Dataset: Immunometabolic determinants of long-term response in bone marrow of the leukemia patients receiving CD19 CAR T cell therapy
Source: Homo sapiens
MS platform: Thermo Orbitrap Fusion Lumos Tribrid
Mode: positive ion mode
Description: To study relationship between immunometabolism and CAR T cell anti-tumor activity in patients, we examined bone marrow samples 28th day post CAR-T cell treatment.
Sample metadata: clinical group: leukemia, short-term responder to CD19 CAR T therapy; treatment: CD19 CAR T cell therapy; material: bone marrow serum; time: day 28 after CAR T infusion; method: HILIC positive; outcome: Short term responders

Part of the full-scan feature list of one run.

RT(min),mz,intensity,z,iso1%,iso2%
1.60,124.052,2.2e5,-,-,-
1.60,263.164,2.1e5,-,-,-
1.60,136.062,2.0e5,-,-,-
1.60,116.107,2.0e5,-,-,-
1.60,141.066,1.9e5,-,-,-
1.60,119.060,1.9e5,-,-,-
1.60,428.374,1.8e5,-,-,-
1.60,96.044,1.8e5,-,-,-
1.60,173.078,1.6e5,-,-,-
1.61,102.128,1.3e6,-,-,-
1.61,526.377,4.4e5,-,-,-
1.61,180.102,2.2e5,-,-,-
1.62,120.081,2.2e5,-,-,-
1.63,357.279,6.6e5,-,-,-
1.63,300.202,6.4e5,-,-,-
1.63,283.175,5.4e5,-,-,-
1.63,201.055,3.8e5,-,-,-
1.63,731.605,2.6e5,-,-,-
1.63,268.999,2.5e5,-,-,-
1.63,462.203,2.3e5,-,-,-
1.64,316.118,1.3e6,1,23,-
1.64,704.578,1.1e6,-,-,-
1.64,300.143,2.4e5,-,-,-
1.64,548.369,1.8e5,-,-,-
1.65,102.128,1.3e6,-,-,-
1.65,148.097,4.0e5,-,-,-
1.65,568.339,3.0e5,-,-,-
1.65,332.149,1.8e5,-,-,-
1.65,499.348,1.8e5,-,-,-
1.66,546.355,1.5e6,-,-,-
1.66,100.076,1.4e6,-,-,-
1.66,139.123,1.2e6,-,-,-
1.66,344.228,6.7e5,-,-,-
1.66,329.150,2.5e5,-,-,-
1.66,327.201,2.2e5,-,-,-
1.66,175.034,2.2e5,-,-,-
1.66,344.262,1.9e5,-,-,-
1.66,169.134,1.7e5,-,-,-
1.66,113.046,1.6e5,-,-,-
1.67,545.343,6.6e5,-,-,-
1.67,729.590,3.6e5,-,-,-
1.67,705.583,3.3e5,-,-,-
1.67,542.323,3.2e5,-,-,-
1.67,246.152,3.2e5,-,-,-
1.67,570.355,2.5e5,-,-,-
1.68,126.091,1.9e6,1,7,-
1.68,701.559,1.5e6,1,45,-
1.68,207.110,4.9e5,-,-,-
1.68,143.118,3.4e5,-,-,-
1.68,550.628,2.7e5,-,-,-
1.68,147.077,1.9e5,-,-,-
1.68,224.176,1.7e5,-,-,-
1.69,220.133,9.2e5,-,-,-
1.69,518.322,6.0e5,-,-,-
1.69,243.183,5.7e5,-,-,-
1.69,675.543,4.5e5,-,-,-
1.69,245.071,3.8e5,-,-,-
1.69,192.175,2.3e5,-,-,-
1.70,213.113,2.7e5,-,-,-
1.70,265.156,1.9e5,-,-,-
1.71,178.290,6.2e5,-,-,-
1.71,388.254,5.5e5,1,31,-
1.71,547.358,5.2e5,-,-,-
1.71,208.133,3.1e5,-,-,-
1.71,689.559,1.8e5,-,-,-
1.71,72.081,1.6e5,-,-,-
1.72,102.128,1.3e6,-,-,-
1.72,291.145,2.1e5,-,-,-
1.73,342.246,4.1e5,-,-,-
1.73,432.280,3.5e5,-,-,-
1.73,208.153,1.7e5,-,-,-
1.73,673.528,1.6e5,-,-,-
1.74,153.066,1.1e6,-,-,-
1.76,290.269,2.1e5,-,-,-
1.77,476.306,3.0e5,-,-,-
1.78,207.149,1.1e6,-,-,-
1.78,186.995,2.2e5,-,-,-
1.79,178.289,6.2e5,-,-,-
1.79,158.964,2.2e5,-,-,-
1.79,150.055,1.7e5,-,-,-
1.80,194.118,1.0e6,-,-,-
1.80,222.113,4.5e5,-,-,-
1.80,276.196,3.7e5,-,-,-
1.80,207.124,2.3e5,-,-,-
1.80,245.194,2.0e5,-,-,-
1.81,663.454,5.5e5,-,-,-
1.81,156.068,2.1e5,-,-,-
1.81,168.066,1.9e5,-,-,-
1.82,424.363,1.7e5,-,-,-
1.83,157.076,1.4e6,1,11,-
1.84,124.087,1.7e6,-,-,-
1.84,134.071,2.1e5,-,-,-
1.85,120.044,2.5e5,-,-,-
1.86,264.146,4.3e5,-,-,-
1.86,330.157,2.5e5,-,-,-
1.86,219.174,2.0e5,-,-,-
1.86,115.075,1.6e5,-,-,-
1.87,102.128,1.4e6,-,-,-
1.87,208.999,2.3e5,-,-,-
1.87,204.065,1.9e5,-,-,-
1.87,478.330,1.6e5,-,-,-
1.88,380.168,6.3e5,-,-,-
1.88,485.358,3.2e5,-,-,-
1.88,362.140,1.9e5,-,-,-
1.88,485.257,1.7e5,-,-,-
1.88,349.136,1.6e5,-,-,-
1.89,171.055,2.5e5,-,-,-
1.89,268.999,2.1e5,-,-,-
1.89,270.243,1.9e5,-,-,-
1.89,578.254,3.3e5,-,-,-
1.89,115.050,2.8e5,-,-,-
1.90,232.998,2.4e5,-,-,-
1.91,285.094,1.1e6,-,-,-
1.91,270.103,6.9e5,-,-,-
1.92,537.191,2.3e5,-,-,-
1.92,243.685,1.7e5,-,-,-
1.93,203.081,4.4e5,-,-,-
1.93,376.233,2.5e5,-,-,-
1.93,579.257,1.8e5,-,-,-
1.93,291.126,1.7e5,-,-,-
1.94,318.134,9.0e5,1,22,-
1.95,222.096,8.4e5,-,-,-
1.96,264.138,1.8e5,-,-,-
1.97,301.138,3.6e5,-,-,-
1.97,161.071,3.3e5,-,-,-
1.97,108.044,1.8e5,-,-,-
1.98,192.159,1.3e6,-,-,-
1.98,125.071,6.0e5,-,-,-
1.98,211.993,3.1e5,-,-,-
1.98,311.186,2.1e5,-,-,-
1.99,130.086,2.5e5,-,-,-
2.00,154.050,1.9e6,1,7,-
2.00,288.254,1.7e6,-,-,-
2.00,114.091,1.1e6,-,-,-
2.00,100.076,7.5e5,-,-,-
2.00,106.086,2.9e5,-,-,-
2.00,379.174,2.3e5,-,-,-
2.00,283.079,2.3e5,-,-,-
2.00,214.988,2.1e5,-,-,-
2.00,142.123,2.0e5,-,-,-
2.00,464.181,1.9e5,-,-,-
2.00,429.183,1.6e5,-,-,-
2.01,300.134,2.0e6,-,-,-
2.01,102.128,1.4e6,-,-,-
2.01,177.066,9.8e5,-,-,-
2.01,178.290,7.1e5,-,-,-
2.01,519.325,1.8e5,-,-,-
2.02,174.079,6.4e5,-,-,-
2.02,136.039,3.0e5,-,-,-
2.02,339.143,1.8e5,-,-,-
2.03,255.113,7.5e5,-,-,-
2.03,409.179,4.4e5,-,-,-
2.03,250.025,2.9e5,-,-,-
2.03,160.097,2.4e5,-,-,-
2.04,162.055,2.4e5,-,-,-
2.04,183.113,2.0e5,-,-,-
2.05,210.009,2.5e5,-,-,-
2.05,216.077,2.1e5,-,-,-
2.06,179.118,4.0e5,-,-,-
2.06,416.265,3.3e5,-,-,-
2.06,172.087,3.1e5,-,-,-
2.06,191.154,2.4e5,-,-,-
2.06,233.092,2.3e5,-,-,-
2.06,412.321,1.7e5,-,-,-
2.07,381.171,1.7e5,-,-,-
2.08,174.055,2.1e5,-,-,-
2.08,254.018,1.7e5,-,-,-
2.09,86.060,5.2e5,-,-,-
2.09,396.199,1.8e5,-,-,-
2.10,146.079,3.1e5,-,-,-
2.10,250.094,3.0e5,-,-,-
2.11,271.014,3.7e5,-,-,-
2.11,164.082,2.1e5,-,-,-
2.12,96.044,1.1e6,-,-,-
2.12,221.137,1.7e5,-,-,-
2.13,81.045,8.7e5,-,-,-
2.13,107.049,8.1e5,-,-,-
2.13,113.071,6.1e5,-,-,-
2.13,99.055,5.8e5,-,-,-
2.13,140.082,3.6e5,-,-,-
2.13,158.964,2.3e5,-,-,-
2.15,178.288,7.1e5,-,-,-
2.15,148.097,5.1e5,-,-,-
2.15,251.175,2.2e5,-,-,-
2.15,468.389,1.9e5,-,-,-
2.15,107.049,1.0e6,-,-,-
2.15,170.071,8.8e5,-,-,-
2.15,129.066,3.6e5,-,-,-
2.15,186.995,3.4e5,-,-,-
2.15,491.283,1.9e5,-,-,-
2.15,452.395,1.7e5,-,-,-
2.15,526.292,1.7e5,-,-,-
2.16,102.128,1.5e6,-,-,-
2.16,96.044,1.3e6,-,-,-
2.16,86.060,8.0e5,-,-,-
2.16,264.176,4.0e5,-,-,-
2.16,264.173,3.3e5,-,-,-
2.17,256.300,3.2e5,-,-,-
2.17,84.044,1.9e5,-,-,-
2.18,384.133,5.9e5,1,25,-
2.18,104.992,5.5e5,-,-,-
2.18,268.999,4.1e5,-,-,-
2.18,275.089,2.6e5,-,-,-
2.18,336.311,1.7e5,-,-,-
2.18,391.167,1.7e5,-,-,-
2.19,144.982,1.1e6,-,-,-
2.19,192.159,9.5e5,-,-,-
2.19,280.137,6.1e5,1,24,-
2.20,102.055,2.3e5,-,-,-
2.20,308.280,2.3e5,-,-,-
2.20,385.167,1.8e5,-,-,-
2.20,199.180,1.7e5,-,-,-
2.21,97.076,8.9e5,-,-,-
2.21,202.217,4.9e5,-,-,-
2.21,169.134,1.7e5,-,-,-
2.22,225.135,2.2e5,-,-,-
2.23,126.136,7.1e5,-,-,-
2.23,189.066,2.0e5,-,-,-
2.23,287.110,1.8e5,-,-,-
2.24,146.081,3.0e5,-,-,-
2.25,147.055,1.3e6,-,-,-
2.25,86.060,1.1e6,-,-,-
2.25,276.098,8.1e5,-,-,-
2.25,228.020,4.2e5,-,-,-
2.25,168.983,2.5e5,-,-,-
2.25,199.108,2.0e5,-,-,-
2.25,146.071,1.7e5,-,-,-
2.26,97.076,8.5e5,-,-,-
2.26,208.170,4.9e5,-,-,-
2.26,150.058,4.3e5,-,-,-
2.26,360.136,2.7e5,-,-,-
2.26,376.130,2.6e5,-,-,-
2.27,157.061,2.5e5,-,-,-
2.28,202.086,2.1e5,-,-,-
2.28,673.528,1.7e5,-,-,-
2.29,90.539,2.4e5,-,-,-
2.29,219.090,2.1e5,-,-,-
2.29,151.062,2.1e5,-,-,-
2.29,190.098,1.9e5,-,-,-
2.30,261.103,5.9e5,-,-,-
2.30,150.058,4.7e5,-,-,-
2.30,282.279,3.6e5,-,-,-
2.30,300.290,2.0e5,-,-,-
2.30,403.178,1.7e5,-,-,-
2.32,147.076,9.0e5,-,-,-
2.32,178.287,7.4e5,-,-,-
2.32,233.993,3.1e5,-,-,-
2.32,90.537,3.1e5,-,-,-
2.32,172.133,2.7e5,-,-,-
2.33,392.125,4.1e5,-,-,-
2.33,197.128,2.1e5,-,-,-
2.33,526.292,1.9e5,-,-,-
2.34,116.071,6.4e5,-,-,-
2.34,296.132,2.0e5,-,-,-
2.35,209.154,5.8e5,-,-,-
2.35,247.026,1.9e5,-,-,-
2.36,137.079,1.8e5,-,-,-
2.37,378.146,3.3e5,-,-,-
2.37,121.072,2.9e5,-,-,-
2.37,339.345,1.9e5,-,-,-
2.37,119.068,1.7e5,-,-,-
2.38,290.031,1.8e6,1,15,-
2.38,97.076,8.7e5,-,-,-
2.38,271.025,8.7e5,-,-,-
2.38,178.289,6.9e5,-,-,-
2.38,248.010,2.7e5,-,-,-
2.38,211.004,2.0e5,-,-,-
2.39,261.131,2.9e5,-,-,-
2.39,348.135,2.3e5,-,-,-
2.39,165.983,2.0e5,-,-,-
2.39,192.175,1.7e5,-,-,-
2.39,396.347,1.6e5,-,-,-
2.40,104.107,6.3e5,-,-,-
2.40,217.105,5.6e5,-,-,-
2.40,121.072,5.1e5,-,-,-
2.40,160.965,3.1e5,-,-,-
2.40,280.264,1.8e5,-,-,-
2.42,219.096,1.7e6,-,-,-
2.42,228.196,1.4e6,-,-,-
2.42,125.071,1.1e6,-,-,-
2.42,338.342,7.3e5,-,-,-
2.42,246.152,4.8e5,1,21,-
2.42,146.079,4.4e5,-,-,-
2.42,676.546,2.3e5,-,-,-
2.42,584.260,2.0e5,-,-,-
2.42,254.108,1.7e5,-,-,-
2.43,229.999,4.7e5,-,-,-
2.43,214.144,1.7e5,-,-,-
2.44,302.150,7.8e5,1,21,-
2.45,279.093,4.7e5,-,-,-
2.46,156.138,2.8e5,-,-,-
2.46,113.046,2.1e5,-,-,-
2.46,496.382,1.7e5,-,-,-
2.49,102.128,1.7e6,-,-,-
2.49,125.071,1.3e6,-,-,-
2.49,114.091,7.3e5,-,-,-
2.49,198.185,3.7e5,-,-,-
2.50,272.150,1.6e5,-,-,-
2.51,338.158,3.5e5,-,-,-
2.51,113.035,2.8e5,-,-,-
2.51,279.078,2.4e5,-,-,-
2.51,482.324,2.1e5,-,-,-
2.52,253.105,7.7e5,-,-,-
2.52,212.118,4.7e5,-,-,-
2.52,234.087,2.0e5,-,-,-
2.52,396.199,1.9e5,-,-,-
2.52,270.243,1.7e5,-,-,-
2.52,341.196,1.7e5,-,-,-
2.53,253.021,5.8e5,-,-,-
2.54,173.071,1.6e6,1,13,-
2.54,229.004,1.3e6,1,10,-
2.54,266.165,9.7e5,-,-,-
2.54,97.076,8.8e5,-,-,-
2.54,262.144,8.0e5,-,-,-
2.54,167.056,6.2e5,-,-,-
2.54,350.158,4.5e5,-,-,-
2.54,336.311,1.7e5,-,-,-
2.54,168.065,1.6e5,-,-,-
2.55,124.087,1.9e6,-,-,-
2.55,102.128,1.8e6,-,-,-
2.55,86.060,6.8e5,-,-,-
2.55,152.071,2.2e5,-,-,-
2.55,333.144,2.2e5,-,-,-
2.56,152.047,2.1e5,-,-,-
2.56,142.123,1.9e5,-,-,-
2.56,452.395,1.7e5,-,-,-
2.57,107.049,1.4e6,-,-,-
2.57,114.091,1.3e6,-,-,-
2.57,230.140,4.0e5,-,-,-
2.57,271.095,2.2e5,-,-,-
2.57,311.186,2.0e5,-,-,-
2.57,413.217,1.9e5,-,-,-
2.57,384.133,1.9e5,-,-,-
2.57,363.180,1.8e5,-,-,-
2.57,115.075,1.6e5,-,-,-
2.58,379.174,1.9e5,-,-,-
2.61,123.055,1.8e5,-,-,-
2.61,480.309,1.7e5,-,-,-
2.63,178.289,7.2e5,-,-,-
2.64,792.589,5.7e5,-,-,-
2.64,201.046,2.2e5,-,-,-
2.64,344.228,1.8e5,-,-,-
2.64,506.275,1.7e5,-,-,-
2.65,139.050,2.0e5,-,-,-
2.65,247.088,1.8e5,-,-,-
2.65,121.040,1.8e5,-,-,-
2.66,102.128,1.9e6,-,-,-
2.66,86.060,7.4e5,-,-,-
2.67,114.091,9.5e5,-,-,-
2.67,403.136,1.7e5,-,-,-
2.67,790.574,1.6e5,1,66,-
2.68,178.290,8.7e5,-,-,-
2.71,177.066,3.6e5,-,-,-
2.71,167.093,1.9e5,-,-,-
2.73,766.574,1.4e6,1,49,-
2.73,192.159,4.6e5,-,-,-
2.73,245.096,2.2e5,-,-,-
2.74,175.050,2.6e5,-,-,-
2.75,124.087,2.0e6,-,-,-
2.75,122.071,4.8e5,-,-,-
2.76,86.060,8.7e5,1,10,-
2.77,794.605,1.9e6,1,50,-
2.77,125.071,1.8e6,-,-,-
2.78,797.624,2.8e5,-,-,-
2.78,793.593,2.8e5,-,-,-
2.79,107.049,1.4e6,-,-,-
2.79,228.232,3.9e5,-,-,-
2.80,178.290,1.1e6,-,-,-
2.80,322.295,2.2e5,-,-,-
2.81,796.619,6.6e5,-,-,-
2.82,499.348,1.8e5,-,-,-
2.83,124.087,1.6e6,-,-,-
2.87,768.590,2.0e6,-,-,-
2.88,102.128,1.9e6,-,-,-
2.88,125.071,1.6e6,-,-,-
2.89,796.583,2.5e5,-,-,-
2.90,83.060,2.0e6,-,-,-
2.90,114.091,1.0e6,-,-,-
2.90,199.083,1.7e5,-,-,-
2.91,107.049,1.7e6,-,-,-
2.91,124.087,1.5e6,-,-,-
2.91,769.593,8.6e5,1,69,-
2.91,87.063,2.9e5,-,-,-
2.92,86.952,5.3e5,-,-,-
2.92,299.162,2.2e5,-,-,-
2.93,178.071,3.6e5,-,-,-
2.93,798.599,1.7e5,-,-,-
2.95,107.049,1.8e6,-,-,-
2.96,186.995,2.9e5,-,-,-
2.97,144.982,1.2e6,-,-,-
2.97,268.998,2.8e5,-,-,-
2.98,742.575,6.9e5,1,39,-
2.98,86.954,3.1e5,-,-,-
2.98,247.088,1.9e5,-,-,-
2.98,213.113,1.7e5,-,-,-
2.99,771.609,2.4e5,-,-,-
3.00,428.374,2.2e5,-,-,-
3.00,272.186,2.1e5,-,-,-
3.00,126.074,1.6e5,-,-,-
3.01,178.287,1.6e6,-,-,-
